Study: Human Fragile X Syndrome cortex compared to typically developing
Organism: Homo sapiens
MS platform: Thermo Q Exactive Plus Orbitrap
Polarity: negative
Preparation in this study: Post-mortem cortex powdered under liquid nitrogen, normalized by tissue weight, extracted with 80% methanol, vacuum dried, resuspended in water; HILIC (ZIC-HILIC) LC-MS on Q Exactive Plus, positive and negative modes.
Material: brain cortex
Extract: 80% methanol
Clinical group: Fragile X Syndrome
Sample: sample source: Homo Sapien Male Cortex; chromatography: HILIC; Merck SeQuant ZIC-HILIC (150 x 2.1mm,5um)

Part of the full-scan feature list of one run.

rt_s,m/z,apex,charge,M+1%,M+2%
521,614.158,5.3e4,-,-,-
521,146.027,5.1e4,-,-,-
521,96.008,5.1e4,-,-,-
521,243.018,5.1e4,-,-,-
523,174.023,3.1e5,-,-,-
523,254.078,2.6e5,-,-,-
523,152.534,1.6e5,-,-,-
523,339.063,9.2e4,-,-,-
523,306.062,7.6e4,-,-,-
523,516.157,7.0e4,-,-,-
523,228.098,4.7e4,-,-,-
523,312.937,4.3e4,-,-,-
523,337.543,4.1e4,-,-,-
523,306.091,7.6e4,1,14,-
524,123.044,2.1e5,-,-,-
524,488.163,5.3e4,-,-,-
524,78.965,4.4e4,-,-,-
524,391.085,4.1e4,-,-,-
525,95.960,1.8e5,-,-,-
525,134.046,1.6e5,-,-,-
525,89.020,1.2e5,-,-,-
525,556.165,9.8e4,1,20,-
525,146.102,9.7e4,-,-,-
525,113.054,9.1e4,-,-,-
525,295.093,8.0e4,-,-,-
525,529.119,6.3e4,1,16,-
525,242.220,6.0e4,-,-,-
525,318.022,4.8e4,-,-,-
525,628.126,4.1e4,-,-,-
525,254.221,3.6e4,-,-,-
527,110.984,2.3e5,-,-,-
527,223.028,2.2e5,-,-,-
527,177.039,1.9e5,-,-,-
527,328.059,1.8e5,-,-,-
527,288.066,1.3e5,-,-,-
527,254.029,3.8e4,-,-,-
527,543.116,6.6e4,1,20,-
527,306.100,3.7e4,-,-,-
528,521.133,3.6e5,1,24,11
528,140.011,1.9e5,-,-,-
